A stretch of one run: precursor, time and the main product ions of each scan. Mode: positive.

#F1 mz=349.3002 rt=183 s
144.0747[0.28]
186.0881[0.29]
187.0942[0.32]
192.0331[0.26]
208.0975[1.00]
227.0656[0.27]
230.1068[0.26]
241.1351[0.28]
243.1508[0.30]
264.1409[0.27]
274.1364[0.28]
286.1714[0.34]
301.0965[0.26]
327.1760[0.30]
338.1981[0.30]
338.6965[0.30]
347.1548[0.33]
347.6780[0.32]

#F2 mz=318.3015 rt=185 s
119.0458[0.28]
133.0844[0.26]
134.0918[0.32]
146.1167[0.26]
147.0499[0.30]
155.1021[0.26]
164.0903[0.26]
165.0175[0.25]
167.0322[1.00]
177.1108[0.44]
199.1343[0.25]
272.1198[0.26]
274.1620[0.26]
278.9900[0.26]
283.1532[0.28]
301.1976[0.35]
305.8463[0.29]
308.1368[0.28]

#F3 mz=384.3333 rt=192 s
125.9335[0.27]
131.0897[0.24]
133.0837[0.50]
175.0938[0.27]
177.1163[0.28]
210.1109[0.45]
263.1518[0.30]
307.1732[0.26]
356.2518[0.26]
360.2062[0.39]
365.1537[0.25]
365.1918[0.42]
369.3343[0.25]
373.2137[1.00]
373.7105[0.40]
374.7159[0.28]
382.2226[0.36]
382.6867[0.42]

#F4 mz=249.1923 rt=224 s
95.0965[0.62]
116.8652[0.49]
168.2092[0.52]
175.1385[0.53]
188.1237[0.53]
191.0662[0.51]
192.0770[0.52]
192.1376[0.60]
194.1785[0.48]
201.0396[0.68]
202.8606[0.61]
213.0926[0.60]
233.1469[1.00]
233.2502[0.60]
241.1194[0.60]
247.0694[0.61]
247.1726[0.60]
249.1961[0.68]

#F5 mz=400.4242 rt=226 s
97.9860[0.76]
105.0705[0.63]
125.0152[0.69]
143.9885[0.70]
189.1046[0.69]
191.1239[0.73]
225.0753[0.60]
239.1243[0.71]
241.0914[0.70]
261.1478[0.66]
282.0957[0.63]
287.8969[0.71]
359.1495[0.77]
363.2146[0.61]
367.2050[1.00]
373.1565[0.61]
383.1475[0.70]
393.1787[0.76]

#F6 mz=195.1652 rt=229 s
102.1036[0.50]
105.0695[0.81]
115.0738[0.84]
117.0846[0.66]
151.9583[0.76]
155.0052[1.00]
161.0961[0.63]
163.0390[0.77]
167.0806[0.60]
168.0955[0.48]
169.9659[0.65]
175.1516[0.58]
193.0896[0.61]

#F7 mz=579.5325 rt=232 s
124.0713[0.53]
135.0466[0.56]
139.1117[0.53]
165.0496[0.54]
181.0428[0.53]
206.1210[0.55]
227.0586[0.53]
234.0832[0.52]
247.0815[0.51]
312.1975[0.54]
329.1316[0.53]
477.2244[0.64]
520.6371[0.57]
549.3346[0.56]
551.1923[0.54]
568.2424[0.52]
577.2673[1.00]
577.3338[0.66]

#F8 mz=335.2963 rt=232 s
109.0271[0.83]
122.0362[0.87]
141.1232[0.75]
227.2205[0.79]
231.0124[0.75]
231.1334[0.68]
235.1804[0.72]
247.2441[0.72]
264.1077[1.00]
273.1004[0.98]
276.1615[0.77]
291.1094[0.89]
295.1942[0.85]
296.1077[0.81]
303.0195[0.81]
303.0957[0.81]
320.1866[0.79]
333.1653[0.70]

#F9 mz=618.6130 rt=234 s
103.0770[1.00]
158.0972[0.76]
186.0632[0.72]
191.1155[0.78]
232.1390[0.67]
235.1073[0.69]
261.1091[0.85]
307.1415[0.72]
395.0508[0.65]
417.1630[0.68]
475.2619[0.76]
522.1549[0.78]
527.2278[0.76]
559.2333[0.86]
582.6526[0.64]
609.3881[0.69]
616.9462[0.78]
617.0253[0.65]

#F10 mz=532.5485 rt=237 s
134.0977[0.84]
176.0741[0.89]
177.1027[1.00]
209.1543[0.78]
221.1102[0.75]
278.1089[0.79]
295.1221[1.00]
332.1016[0.73]
351.2101[0.86]
359.1449[0.89]
371.8423[0.75]
377.2180[0.94]
401.2319[0.76]
403.2472[0.81]
430.1489[0.87]
466.6552[0.87]
483.3331[0.92]
483.6656[0.78]

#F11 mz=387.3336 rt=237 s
137.0540[0.94]
154.0575[1.00]
192.0874[0.91]
201.1321[0.91]
227.1213[0.91]
233.0915[0.94]
234.0981[0.93]
273.1374[0.91]
285.1344[1.00]
290.1017[0.94]
307.1934[0.91]
309.2089[0.98]
324.0956[0.98]
329.1253[0.91]
335.2114[0.94]
357.1341[0.91]
359.1441[0.93]
385.2221[1.00]

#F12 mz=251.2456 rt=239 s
120.8495[0.41]
123.1131[0.41]
165.8579[0.39]
175.0008[0.34]
202.1461[0.66]
205.1190[0.43]
209.1367[0.15]
217.1130[0.50]
230.1175[0.43]
233.1579[0.37]
249.1085[0.26]
249.1424[1.00]

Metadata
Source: Homo sapiens
Instrument: maXis
Method: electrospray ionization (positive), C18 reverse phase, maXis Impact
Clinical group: healthy
Extract: ethanol-water (1:1)
Material: skin swab
Title: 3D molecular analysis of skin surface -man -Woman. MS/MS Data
